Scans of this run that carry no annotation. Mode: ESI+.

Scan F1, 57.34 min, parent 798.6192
|mass|Int.|
|---|---|
|184.0352|100|
|185.0863|14|
|186.0604|17|
|376.1677|6|
|412.3990|8|
|507.4766|5|
|591.5405|4|
|675.5386|6|
|699.0167|5|
|700.5388|7|
|739.3999|31|
|740.1890|6|
|755.5834|16|
|793.6923|5|

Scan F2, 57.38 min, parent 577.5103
|mass|Int.|
|---|---|
|95.0844|74|
|97.1000|35|
|107.0842|8|
|109.0998|50|
|111.1153|14|
|121.0995|27|
|123.1152|23|
|135.1150|27|
|137.1306|11|
|149.1303|13|
|239.2335|15|
|247.2385|10|
|265.2491|20|
|577.5106|100|

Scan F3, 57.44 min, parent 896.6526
|mass|Int.|
|---|---|
|202.8497|76|
|455.5488|86|
|464.3611|53|
|501.7338|38|
|587.5441|93|
|625.9855|60|
|656.2921|54|
|670.7173|58|
|683.6299|42|
|711.8434|39|
|814.8068|48|
|878.3412|43|
|884.6227|100|
|888.4500|65|

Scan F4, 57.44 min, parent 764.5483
|mass|Int.|
|---|---|
|91.0530|4|
|93.0687|5|
|95.0844|5|
|107.0840|4|
|119.0839|5|
|184.0705|100|
|185.0741|21|
|186.0748|20|
|187.0785|4|
|280.2959|6|
|361.2686|11|
|378.2717|8|
|387.2841|38|
|404.2866|5|

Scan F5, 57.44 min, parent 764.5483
|mass|Int.|
|---|---|
|184.1201|23|
|186.0928|11|
|187.0736|4|
|280.3026|7|
|378.2673|100|
|379.0045|5|
|383.3085|3|
|387.3807|46|
|404.3727|67|
|480.2021|4|
|623.6475|3|
|705.6658|26|
|721.5435|10|
|746.7296|39|

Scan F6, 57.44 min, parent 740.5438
|mass|Int.|
|---|---|
|93.0686|4|
|95.0843|10|
|97.0636|6|
|97.1000|5|
|109.0998|6|
|121.0995|8|
|135.1149|6|
|146.9797|100|
|184.0706|6|
|279.2644|35|
|362.2722|5|
|535.5005|17|
|557.4821|9|
|681.4727|37|

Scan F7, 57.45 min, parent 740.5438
|mass|Int.|
|---|---|
|299.9303|6|
|404.2121|4|
|456.2582|5|
|459.2881|3|
|496.2226|4|
|668.2916|3|
|680.6155|8|
|681.5726|100|
|682.6339|6|
|722.6934|3|

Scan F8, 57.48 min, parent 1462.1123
|mass|Int.|
|---|---|
|577.5747|4|
|603.5590|5|
|718.6289|82|
|732.6624|13|
|744.5967|100|
|758.6561|12|
|901.7805|7|
|927.7432|7|
|1403.1935|6|

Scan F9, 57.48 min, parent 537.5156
|mass|Int.|
|---|---|
|95.0843|11|
|97.0997|5|
|109.0997|6|
|149.0425|9|
|239.2330|5|
|281.0473|4|
|281.2911|18|
|282.0474|6|
|282.2748|100|
|297.2739|5|
|299.0580|7|
|299.3012|24|
|300.0572|7|
|537.5174|7|

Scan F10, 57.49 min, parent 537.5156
|mass|Int.|
|---|---|
|123.0869|11|
|134.9428|8|
|165.1789|24|
|217.9738|6|
|225.1914|18|
|227.0876|8|
|263.2201|35|
|281.2802|100|
|297.3378|6|
|462.3615|7|
|480.4164|14|
|519.2147|7|
|519.8458|7|
|521.2980|7|

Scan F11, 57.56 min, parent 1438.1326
|mass|Int.|
|---|---|
|718.6084|100|
|719.5902|77|
|720.5848|59|
|732.6118|16|
|733.6049|10|
|734.6990|6|
|901.6555|9|
|902.6562|7|
|903.7189|3|
|1378.1630|4|
|1379.1223|3|

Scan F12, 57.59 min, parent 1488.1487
|mass|Int.|
|---|---|
|718.7023|7|
|744.6198|100|
|745.3778|4|
|758.6379|14|
|770.6787|13|
|927.7217|7|
|1429.1954|4|

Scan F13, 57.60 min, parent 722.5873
|mass|Int.|
|---|---|
|124.9981|3|
|184.0707|100|
|185.0742|25|
|186.0749|10|

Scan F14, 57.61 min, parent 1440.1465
|mass|Int.|
|---|---|
|718.6658|31|
|719.6448|32|
|720.6605|100|
|721.6676|57|
|722.6882|8|
|732.6833|6|
|733.6772|7|
|734.6962|14|
|735.7680|5|
|902.8059|6|
|903.7295|7|
|904.7019|5|
|1380.2556|4|

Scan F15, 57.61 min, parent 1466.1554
|mass|Int.|
|---|---|
|718.6848|8|
|719.7358|11|
|720.6860|90|
|721.6542|100|
|722.6559|27|
|734.6589|11|
|735.7010|14|
|744.6588|50|
|745.6541|73|
|746.6423|38|
|747.6317|10|
|758.6716|8|
|759.6664|13|
|928.7012|9|

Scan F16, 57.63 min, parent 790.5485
|mass|Int.|
|---|---|
|164.0054|4|
|184.0706|100|
|185.0739|17|
|186.0749|14|
|605.5377|6|
|649.5063|7|

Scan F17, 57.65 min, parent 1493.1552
|mass|Int.|
|---|---|
|718.6461|41|
|719.6436|38|
|720.6470|83|
|721.7220|11|
|734.6571|13|
|745.7371|13|
|746.6648|17|
|747.6902|18|
|748.7145|16|
|774.6648|100|
|775.6445|46|
|788.6802|19|
|789.6725|10|
|957.7699|12|

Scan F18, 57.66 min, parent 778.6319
|mass|Int.|
|---|---|
|124.9981|6|
|146.9795|4|
|184.0707|100|
|185.0744|33|
|186.0750|30|
|187.0791|6|

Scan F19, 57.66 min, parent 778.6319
|mass|Int.|
|---|---|
|183.9777|23|
|185.0768|17|
|389.3693|19|
|390.3269|38|
|391.3247|9|
|392.4110|8|
|393.4124|12|
|394.3492|8|
|593.6985|15|
|637.5777|100|
|650.5767|8|
|719.4902|53|
|735.5961|12|
|760.7465|20|

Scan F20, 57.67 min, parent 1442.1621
|mass|Int.|
|---|---|
|719.6477|4|
|720.6534|77|
|721.6487|100|
|722.6266|33|
|734.6333|13|
|735.7393|19|
|736.7357|5|
|903.6465|3|
|904.7012|9|
|1382.0914|7|

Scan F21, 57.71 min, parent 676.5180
|mass|Int.|
|---|---|
|184.1617|9|
|219.2217|7|
|287.9138|5|
|313.3104|33|
|364.4176|100|
|422.8320|8|
|438.5171|15|
|477.6640|5|
|546.4164|11|
|624.2997|6|
|625.0101|5|
|632.3251|6|
|641.4079|8|
|658.7280|36|

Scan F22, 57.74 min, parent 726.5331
|mass|Int.|
|---|---|
|363.3022|29|
|364.2192|100|
|390.3030|3|
|392.3017|5|
|708.6079|17|

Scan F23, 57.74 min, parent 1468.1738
|mass|Int.|
|---|---|
|720.6580|63|
|721.6671|95|
|722.6479|53|
|723.6595|14|
|734.6890|9|
|735.7323|14|
|736.6757|11|
|745.6223|11|
|746.6447|63|
|747.6362|100|
|748.6665|46|
|760.7294|12|
|761.7660|14|
|930.6888|8|

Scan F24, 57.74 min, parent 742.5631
|mass|Int.|
|---|---|
|146.9799|25|
|184.0709|27|
|537.5167|37|
|559.4984|11|
|682.4732|4|
|683.4893|100|
|742.5620|30|

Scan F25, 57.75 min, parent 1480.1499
|mass|Int.|
|---|---|
|718.6240|10|
|719.6873|10|
|720.6519|100|
|721.6606|18|
|734.6517|21|
|735.7115|7|
|745.6802|7|
|746.6570|7|
|758.7433|16|
|759.7400|22|
|760.6458|68|
|761.6479|15|
|774.7405|15|
|943.8121|9|

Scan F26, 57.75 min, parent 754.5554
|mass|Int.|
|---|---|
|91.0532|9|
|93.0687|10|
|95.0843|16|
|107.0840|9|
|119.0839|9|
|121.0994|13|
|266.2805|13|
|267.2834|15|
|364.2569|18|
|365.2593|18|
|366.2616|8|
|389.2995|48|
|390.3028|100|
|391.3058|73|

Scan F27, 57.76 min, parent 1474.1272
|mass|Int.|
|---|---|
|365.2373|21|
|730.6033|20|
|742.7789|28|
|744.7969|49|
|756.6073|18|
|770.7328|63|
|1112.7844|85|
|1113.4738|100|
|1114.1198|27|
|1114.8427|19|
|1204.4470|24|
|1415.3336|26|
|1423.8739|46|
|1432.4185|24|

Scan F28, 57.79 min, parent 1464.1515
|mass|Int.|
|---|---|
|718.6921|11|
|719.6464|8|
|720.6479|100|
|734.6703|12|
|744.6217|70|
|745.6331|11|
|746.6599|12|
|758.6711|14|
|903.7467|4|
|927.6591|8|
|1405.0405|7|

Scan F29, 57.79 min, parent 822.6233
|mass|Int.|
|---|---|
|183.9736|100|
|185.0253|4|
|508.4057|6|
|537.5183|8|
|538.5466|3|
|639.6406|18|
|763.5426|57|
|764.6968|4|

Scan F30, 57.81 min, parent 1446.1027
|mass|Int.|
|---|---|
|674.7363|24|
|722.4954|26|
|723.7931|100|
|726.6488|29|
|786.0754|27|
|1024.6583|25|
|1094.9471|24|
|1119.6855|24|
|1217.5582|53|
|1337.7283|32|
|1339.3157|58|
|1349.8779|31|
|1403.9437|26|
|1437.6423|51|

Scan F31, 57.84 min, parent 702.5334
|mass|Int.|
|---|---|
|95.0843|4|
|109.0997|3|
|135.1149|3|
|265.2488|4|
|266.2803|8|
|313.2692|25|
|339.2844|100|
|364.2561|15|
|390.2714|3|

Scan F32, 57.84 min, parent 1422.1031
|mass|Int.|
|---|---|
|282.8293|14|
|385.9371|32|
|394.8986|27|
|626.3858|22|
|635.2596|14|
|884.8491|18|
|898.4265|14|
|912.9575|14|
|995.2375|14|
|1015.8619|14|
|1167.9901|17|
|1197.3629|16|
|1261.9016|18|
|1422.1039|100|

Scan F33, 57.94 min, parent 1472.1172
|mass|Int.|
|---|---|
|720.7558|48|
|721.7125|53|
|722.6990|85|
|723.7371|76|
|724.7392|90|
|737.6270|32|
|746.9062|26|
|747.6822|100|
|748.6152|96|
|749.6534|95|
|750.6795|73|
|762.7811|31|
|906.5632|27|
|1112.4187|28|

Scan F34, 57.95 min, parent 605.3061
|mass|Int.|
|---|---|
|147.1148|12|
|159.0782|19|
|193.0385|9|
|213.1607|12|
|215.1399|33|
|223.0487|46|
|241.0591|10|
|243.1710|10|
|271.2019|57|
|279.1107|100|
|297.1210|14|
|335.1727|15|
|343.0814|11|
|361.0918|7|

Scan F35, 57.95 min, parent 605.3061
|mass|Int.|
|---|---|
|223.2430|25|
|264.2422|17|
|265.2817|100|
|266.2666|37|
|267.3346|36|
|279.0913|46|
|297.2735|15|
|319.3143|23|
|335.2036|30|
|339.3087|20|
|343.1290|19|
|493.2134|56|
|530.5093|17|
|549.3309|70|

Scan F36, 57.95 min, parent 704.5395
|mass|Int.|
|---|---|
|95.0841|3|
|184.0705|41|
|266.2802|4|
|267.2834|5|
|313.2684|6|
|314.2726|9|
|315.2764|4|
|339.2845|55|
|340.2878|100|
|341.2910|64|
|364.2558|10|
|365.2595|16|
|366.2619|8|

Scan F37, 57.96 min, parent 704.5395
|mass|Int.|
|---|---|
|259.2323|76|
|283.9888|51|
|335.6963|48|
|456.6884|55|
|556.0149|48|
|569.9637|67|
|584.7761|51|
|585.7924|86|
|605.3624|55|
|611.2231|58|
|628.7442|92|
|662.1729|76|
|664.5447|100|
|700.5187|87|

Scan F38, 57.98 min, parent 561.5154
|mass|Int.|
|---|---|
|93.0687|29|
|95.0843|54|
|97.0636|26|
|97.0999|26|
|107.0840|23|
|109.0997|37|
|111.1152|9|
|121.0994|44|
|123.1151|20|
|135.1149|36|
|137.1303|7|
|149.1304|13|
|279.2642|100|
|561.5171|15|

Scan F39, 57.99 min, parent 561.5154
|mass|Int.|
|---|---|
|123.1108|11|
|183.0855|26|
|279.2238|100|
|286.0617|14|
|305.3353|11|
|325.3201|9|
|373.8333|10|
|399.4205|17|
|427.1944|42|
|462.6740|12|
|475.1944|29|
|514.9258|8|
|533.5239|12|
|543.6521|14|

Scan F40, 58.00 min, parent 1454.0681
|mass|Int.|
|---|---|
|706.6486|16|
|707.6808|17|
|720.7252|100|
|721.7297|48|
|722.7095|10|
|732.7137|42|
|733.6581|48|
|734.7627|67|
|746.6658|41|
|747.7225|55|
|748.7283|11|
|761.7545|10|
|903.7737|30|
|915.8702|14|

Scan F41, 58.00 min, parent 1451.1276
|mass|Int.|
|---|---|
|184.0705|100|
|279.0675|4|
|348.7975|5|
|633.4197|5|
|873.1801|5|
|989.7543|5|
|1162.1003|5|
|1246.1045|7|
|1262.1566|5|
|1268.9918|12|
|1297.8075|13|
|1310.0165|5|
|1385.8925|5|
|1419.8994|4|

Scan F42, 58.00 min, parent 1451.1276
|mass|Int.|
|---|---|
|556.4463|35|
|579.6270|34|
|720.4800|80|
|732.8994|61|
|744.5645|69|
|746.7479|100|
|747.7026|43|
|930.7124|51|
|1040.3990|30|
|1186.6892|30|
|1384.6696|42|
|1392.2656|41|
|1407.5532|32|
|1446.2690|31|

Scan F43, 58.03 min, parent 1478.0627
|mass|Int.|
|---|---|
|718.6760|14|
|720.6894|26|
|721.6136|16|
|732.6455|72|
|733.6354|20|
|734.7601|11|
|746.5849|100|
|747.6752|42|
|758.6887|23|
|760.6614|25|
|761.5576|11|
|776.8220|11|
|777.6096|13|
|1409.8525|12|

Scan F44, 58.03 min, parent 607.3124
|mass|Int.|
|---|---|
|223.0488|15|
|224.0518|16|
|241.0588|7|
|279.1104|56|
|280.1139|70|
|281.1164|37|
|297.1208|10|
|298.1243|12|
|299.1268|7|
|336.1762|7|
|344.0850|7|
|495.1904|9|
|551.2497|8|
|607.3127|100|

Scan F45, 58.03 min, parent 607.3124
|mass|Int.|
|---|---|
|242.0604|15|
|272.2039|20|
|279.1082|44|
|280.1171|64|
|281.0941|36|
|298.1479|24|
|299.1800|15|
|335.1747|28|
|336.2082|50|
|337.1759|55|
|494.2206|31|
|495.2848|59|
|550.2819|28|
|551.3249|100|

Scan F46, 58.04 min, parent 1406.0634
|mass|Int.|
|---|---|
|339.3909|17|
|364.3271|19|
|365.3403|21|
|562.6814|7|
|702.7114|38|
|703.5883|100|
|704.7037|36|
|925.8473|19|
|1153.6172|33|
|1154.6176|26|
|1276.2197|8|
|1349.4749|7|
|1358.3279|8|
|1373.0651|12|

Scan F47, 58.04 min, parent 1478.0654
|mass|Int.|
|---|---|
|718.5818|12|
|720.6655|28|
|732.5835|59|
|733.7289|8|
|744.7057|14|
|745.6331|6|
|746.6445|100|
|747.6885|7|
|758.6229|16|
|760.7502|28|
|772.7159|8|
|915.6152|7|
|929.9222|9|
|1419.2634|7|

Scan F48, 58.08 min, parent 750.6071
|mass|Int.|
|---|---|
|124.9981|7|
|184.0706|100|
|185.0742|43|
|186.0749|44|
|187.0785|9|

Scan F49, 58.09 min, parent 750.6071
|mass|Int.|
|---|---|
|183.9993|100|
|184.9833|51|
|185.9951|38|
|187.0080|6|
|364.3009|10|
|392.4442|5|
|412.4451|7|
|587.9496|4|
|707.6609|16|
|732.4011|4|

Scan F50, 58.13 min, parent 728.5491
|mass|Int.|
|---|---|
|93.0687|4|
|95.0843|14|
|97.0999|9|
|107.0841|4|
|109.0998|10|
|111.1153|4|
|121.0995|10|
|135.1149|11|
|149.1303|5|
|247.2385|4|
|265.2487|5|
|292.2956|23|
|339.2845|100|
|390.2716|16|

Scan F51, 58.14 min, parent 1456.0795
|mass|Int.|
|---|---|
|613.6447|44|
|674.8306|30|
|709.4499|45|
|721.6324|78|
|734.6876|100|
|735.5669|71|
|753.7167|33|
|804.0037|27|
|851.2990|30|
|959.0148|28|
|1128.6174|33|
|1430.1639|52|
|1443.2573|45|
|1454.4681|53|

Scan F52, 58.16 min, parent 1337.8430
|mass|Int.|
|---|---|
|262.0068|42|
|386.2575|40|
|475.1827|34|
|499.7966|32|
|502.1893|38|
|613.7620|39|
|623.2616|35|
|821.7180|35|
|847.8344|57|
|861.4098|100|
|908.0151|33|
|1030.4337|34|
|1230.0514|34|
|1242.1356|50|

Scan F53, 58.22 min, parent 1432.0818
|mass|Int.|
|---|---|
|436.3416|21|
|612.4363|16|
|779.5419|15|
|886.9340|18|
|986.9446|15|
|1049.2363|14|
|1108.5071|35|
|1126.5833|18|
|1185.6124|14|
|1254.5549|14|
|1347.7539|16|
|1389.5947|30|
|1409.3966|14|
|1430.0854|100|

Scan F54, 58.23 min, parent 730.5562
|mass|Int.|
|---|---|
|184.0705|63|
|293.2985|3|
|339.2845|61|
|340.2878|100|
|341.2910|59|
|390.2715|11|
|391.2746|17|
|392.2771|9|

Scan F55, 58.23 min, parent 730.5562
|mass|Int.|
|---|---|
|199.9476|13|
|293.0271|25|
|325.9484|13|
|481.9573|51|
|568.3999|23|
|589.0496|14|
|592.9585|17|
|633.7206|69|
|637.5714|12|
|645.3066|15|
|663.6620|13|
|703.9667|26|
|710.8181|49|
|730.5530|100|

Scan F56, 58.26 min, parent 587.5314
|mass|Int.|
|---|---|
|93.0685|47|
|95.0843|100|
|97.0636|29|
|97.1000|24|
|105.0685|24|
|107.0838|32|
|109.0997|61|
|119.0837|28|
|121.0994|56|
|123.1152|22|
|135.1148|47|
|149.1302|25|
|305.2802|32|
|587.5330|31|

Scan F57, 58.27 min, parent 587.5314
|mass|Int.|
|---|---|
|137.1416|36|
|248.2269|37|
|265.3223|68|
|306.2692|44|
|346.2929|21|
|455.4884|23|
|457.5034|50|
|462.4473|24|
|502.7479|34|
|514.5594|27|
|551.5601|53|
|569.7679|100|
|570.6064|80|
|571.5660|23|

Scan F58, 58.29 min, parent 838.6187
|mass|Int.|
|---|---|
|184.0747|100|
|296.2131|14|
|361.0724|13|
|457.0791|10|
|490.4865|10|
|496.5150|21|
|506.2037|11|
|540.4039|31|
|644.0270|9|
|666.7583|13|
|702.9233|10|
|715.7483|32|
|779.6660|38|
|820.5725|27|

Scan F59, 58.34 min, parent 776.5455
|mass|Int.|
|---|---|
|93.0686|3|
|184.0705|100|
|185.0739|32|
|186.0746|25|
|187.0791|4|
|294.3107|7|
|385.2679|20|
|392.2827|4|

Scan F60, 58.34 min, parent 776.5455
|mass|Int.|
|---|---|
|184.0022|5|
|385.2725|39|
|392.2946|100|
|591.6605|10|
|758.5742|23|

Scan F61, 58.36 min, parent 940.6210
|mass|Int.|
|---|---|
|330.1714|50|
|403.3501|33|
|410.0142|35|
|453.0217|91|
|493.5553|54|
|564.8038|63|
|730.3348|60|
|743.0090|32|
|758.7024|100|
|816.0372|29|
|878.4218|83|
|879.4749|41|
|907.3434|95|
|923.7703|39|

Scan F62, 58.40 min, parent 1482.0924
|mass|Int.|
|---|---|
|612.8619|32|
|630.7970|27|
|696.7455|24|
|721.8881|43|
|728.9286|32|
|735.6895|56|
|747.8331|100|
|748.7900|35|
|762.7843|31|
|960.0199|28|
|969.8302|40|
|1063.7970|20|
|1332.5540|20|
|1461.9408|22|

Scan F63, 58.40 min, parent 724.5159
|mass|Int.|
|---|---|
|120.9645|24|
|145.9957|8|
|164.0061|63|
|184.0706|86|
|185.0742|38|
|186.0749|32|
|279.2644|14|
|361.2686|10|
|386.2388|6|
|441.2312|13|
|561.5152|24|
|583.4969|17|
|681.4725|100|
|724.5131|29|

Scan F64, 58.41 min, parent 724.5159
|mass|Int.|
|---|---|
|144.0805|12|
|185.2380|17|
|227.8153|12|
|276.7651|35|
|281.2841|12|
|435.1260|17|
|469.5201|17|
|556.5656|21|
|600.7295|10|
|616.8416|10|
|618.2273|18|
|633.6019|14|
|678.8973|26|
|681.4866|100|

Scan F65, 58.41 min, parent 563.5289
|mass|Int.|
|---|---|
|93.0686|12|
|95.0843|50|
|96.0873|7|
|97.0637|6|
|97.1000|100|
|107.0843|9|
|109.0998|33|
|111.1153|38|
|121.0997|22|
|123.1150|14|
|135.1151|20|
|149.1310|9|
|265.2508|5|
|280.2674|6|

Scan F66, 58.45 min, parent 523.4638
|mass|Int.|
|---|---|
|95.0844|48|
|97.1001|15|
|109.0999|36|
|111.1155|10|
|123.1153|20|
|125.1309|2|
|137.1307|11|
|151.1462|4|
|184.0711|3|
|193.1925|3|
|211.2027|20|
|221.2237|3|
|239.2336|14|
|523.4650|100|

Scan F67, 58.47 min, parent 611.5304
|mass|Int.|
|---|---|
|91.0529|46|
|93.0686|66|
|95.0843|99|
|97.0636|46|
|97.0999|44|
|107.0841|49|
|109.0996|55|
|119.0839|42|
|121.0994|67|
|135.1149|39|
|283.2589|83|
|284.2621|89|
|307.2952|100|
|611.5317|50|

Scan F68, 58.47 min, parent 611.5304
|mass|Int.|
|---|---|
|206.9478|16|
|269.3163|24|
|283.1925|29|
|284.2924|49|
|301.2651|13|
|305.2863|13|
|307.2831|100|
|355.2629|17|
|356.0250|39|
|453.4399|15|
|519.5148|14|
|537.5752|41|
|551.8361|15|
|593.5422|87|

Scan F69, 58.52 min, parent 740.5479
|mass|Int.|
|---|---|
|93.0687|10|
|95.0843|18|
|107.0841|8|
|109.0998|10|
|121.0996|12|
|123.1152|6|
|135.1149|9|
|146.9796|12|
|266.2805|11|
|280.2960|12|
|363.2842|56|
|364.2560|18|
|377.3000|100|
|378.2717|13|

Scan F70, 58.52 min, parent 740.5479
|mass|Int.|
|---|---|
|159.9415|21|
|223.1993|46|
|293.1501|33|
|325.9018|38|
|364.3729|30|
|366.2803|26|
|480.5337|27|
|664.0692|21|
|672.8341|22|
|681.5752|100|
|716.2264|66|
|722.5483|21|
|725.1425|48|
|730.4690|58|

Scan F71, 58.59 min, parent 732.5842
|mass|Int.|
|---|---|
|184.0508|3|
|463.3104|12|
|464.2390|18|
|612.7036|9|
|633.6412|7|
|634.5605|100|
|635.5182|7|

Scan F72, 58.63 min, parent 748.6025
|mass|Int.|
|---|---|
|183.9879|100|
|184.9971|30|
|185.9991|12|

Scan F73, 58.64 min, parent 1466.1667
|mass|Int.|
|---|---|
|718.6624|5|
|719.7888|6|
|720.6548|87|
|721.6868|5|
|734.6449|16|
|745.7766|5|
|746.6167|100|
|747.6307|13|
|760.6464|16|
|903.5599|11|
|929.6271|7|
|1407.2576|7|

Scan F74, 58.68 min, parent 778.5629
|mass|Int.|
|---|---|
|91.0531|7|
|93.0687|8|
|95.0842|6|
|105.0687|6|
|119.0839|8|
|121.0996|7|
|131.0837|5|
|133.0993|7|
|294.3116|13|
|361.2683|12|
|387.2841|100|
|389.3007|6|
|392.2869|21|
|418.3024|6|

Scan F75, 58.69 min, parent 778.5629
|mass|Int.|
|---|---|
|361.3744|7|
|364.2867|4|
|387.3777|48|
|389.2399|3|
|390.3730|4|
|392.3043|100|
|418.3245|42|
|637.7145|14|
|760.6384|24|

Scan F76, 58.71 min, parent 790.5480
|mass|Int.|
|---|---|
|184.1237|16|
|308.7733|12|
|325.2100|10|
|468.3662|15|
|474.5474|11|
|479.3987|17|
|489.2629|10|
|605.6210|14|
|667.6749|45|
|698.6208|19|
|703.6541|11|
|747.6400|100|
|759.2129|10|
|770.4120|21|

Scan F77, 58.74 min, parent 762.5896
|mass|Int.|
|---|---|
|184.0853|100|
|186.1017|7|
|267.2602|6|
|294.3550|7|
|295.3394|14|
|432.3992|6|
|446.4784|4|
|474.3501|3|
|524.4918|4|
|637.9307|4|
|639.5228|9|
|675.5773|4|
|719.4763|4|
|744.8552|5|

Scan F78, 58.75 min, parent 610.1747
|mass|Int.|
|---|---|
|149.0429|10|
|221.0814|22|
|239.0918|10|
|281.0476|12|
|285.0061|12|
|299.0579|14|
|355.0653|100|
|400.9793|8|
|415.0316|11|
|418.9897|4|
|489.0488|4|

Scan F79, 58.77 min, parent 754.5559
|mass|Int.|
|---|---|
|95.0843|18|
|119.0839|20|
|121.0995|18|
|129.0528|17|
|203.1763|18|
|294.3119|17|
|295.3145|25|
|361.2689|56|
|362.2719|100|
|363.2750|58|
|365.3003|25|
|392.2874|24|
|393.2904|40|
|394.2927|24|

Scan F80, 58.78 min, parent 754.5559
|mass|Int.|
|---|---|
|361.2648|18|
|362.2755|23|
|363.3108|13|
|365.3552|4|
|390.2856|11|
|392.2961|75|
|393.3164|100|
|394.2799|40|
|613.7065|21|
|735.5734|16|
|736.6222|28|

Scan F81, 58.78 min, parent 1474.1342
|mass|Int.|
|---|---|
|579.6429|26|
|604.6308|19|
|605.6315|36|
|720.3392|20|
|721.9664|22|
|728.6978|41|
|746.7335|100|
|753.5253|30|
|754.7327|35|
|772.5614|22|
|954.6891|14|
|971.7587|17|
|973.1108|16|
|1472.4565|31|

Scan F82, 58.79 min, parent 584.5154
|mass|Int.|
|---|---|
|236.2309|37|
|264.2749|100|
|309.9148|18|
|319.2339|15|
|339.0010|46|
|403.2896|87|
|431.3416|10|
|441.2034|9|
|456.1778|24|
|463.4141|11|
|475.1045|11|

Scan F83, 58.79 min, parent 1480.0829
|mass|Int.|
|---|---|
|718.5867|12|
|720.6035|28|
|721.6477|12|
|734.6509|98|
|735.7043|28|
|746.6058|100|
|747.5868|43|
|748.6248|23|
|760.6820|35|
|761.6888|14|
|762.6116|10|
|774.6057|12|
|917.7568|8|
|929.7252|10|

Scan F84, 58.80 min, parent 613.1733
|mass|Int.|
|---|---|
|149.0427|16|
|221.0810|23|
|222.0814|17|
|223.0774|14|
|282.0480|10|
|285.0057|11|
|287.0029|11|
|300.0577|13|
|301.0548|11|
|355.0651|40|
|356.0657|82|
|357.0629|95|
|358.0631|100|
|418.0288|15|

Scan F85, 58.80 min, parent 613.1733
|mass|Int.|
|---|---|
|220.9800|9|
|264.1858|7|
|269.3024|16|
|271.2584|4|
|283.0679|11|
|284.2828|5|
|308.3858|7|
|309.3139|5|
|355.1236|35|
|356.0001|100|
|357.0593|100|
|358.0594|89|
|580.1846|33|
|596.0239|14|

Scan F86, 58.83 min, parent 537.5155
|mass|Int.|
|---|---|
|95.0843|84|
|97.0999|38|
|99.1159|16|
|109.0998|54|
|123.1152|30|
|137.1306|14|
|149.0422|11|
|239.2332|47|
|257.2440|18|
|281.2916|12|
|282.2750|62|
|297.2745|44|
|299.3010|22|
|537.5170|100|

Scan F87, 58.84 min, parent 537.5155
|mass|Int.|
|---|---|
|99.1273|16|
|113.1408|10|
|127.1583|18|
|137.1685|7|
|155.1952|29|
|178.2258|5|
|183.2253|16|
|207.0294|5|
|239.2943|12|
|263.3237|17|
|281.2801|100|
|282.2442|11|
|297.2941|54|
|311.2404|9|

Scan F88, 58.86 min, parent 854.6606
|mass|Int.|
|---|---|
|159.8191|31|
|184.0511|89|
|227.2388|32|
|438.7962|44|
|483.0475|74|
|490.5380|72|
|549.4028|38|
|631.8124|32|
|671.5380|100|
|672.6554|91|
|682.6649|32|
|767.2609|69|
|795.7609|96|
|833.6438|34|

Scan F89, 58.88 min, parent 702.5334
|mass|Int.|
|---|---|
|339.3286|28|
|364.2302|100|
|390.3208|6|
|392.3836|6|
|684.6349|16|

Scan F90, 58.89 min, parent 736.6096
|mass|Int.|
|---|---|
|146.9796|8|
|184.0705|100|
|185.0741|25|
|186.0748|11|
|294.3114|4|
|295.3149|6|
|590.5491|5|
|612.5338|4|

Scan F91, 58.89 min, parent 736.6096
|mass|Int.|
|---|---|
|184.0619|18|
|199.1852|4|
|273.2608|3|
|308.1863|3|
|345.4221|4|
|447.7013|6|
|581.6398|4|
|589.6273|13|
|590.6976|51|
|611.6547|20|
|612.5592|100|
|654.7513|4|
|719.0768|4|
|720.1356|4|

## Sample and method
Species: Homo sapiens
Instrument: LTQ Orbitrap Velos
Material: cultured lung cells, lipid extract
Extract: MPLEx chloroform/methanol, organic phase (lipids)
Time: 36 h
Method: lipidomics LC-MS/MS, positive mode, C18 column, LTQ Orbitrap Velos
Treatment: pandemic H1N1 influenza virus (Cal04)
Strain: Calu-3
Dataset: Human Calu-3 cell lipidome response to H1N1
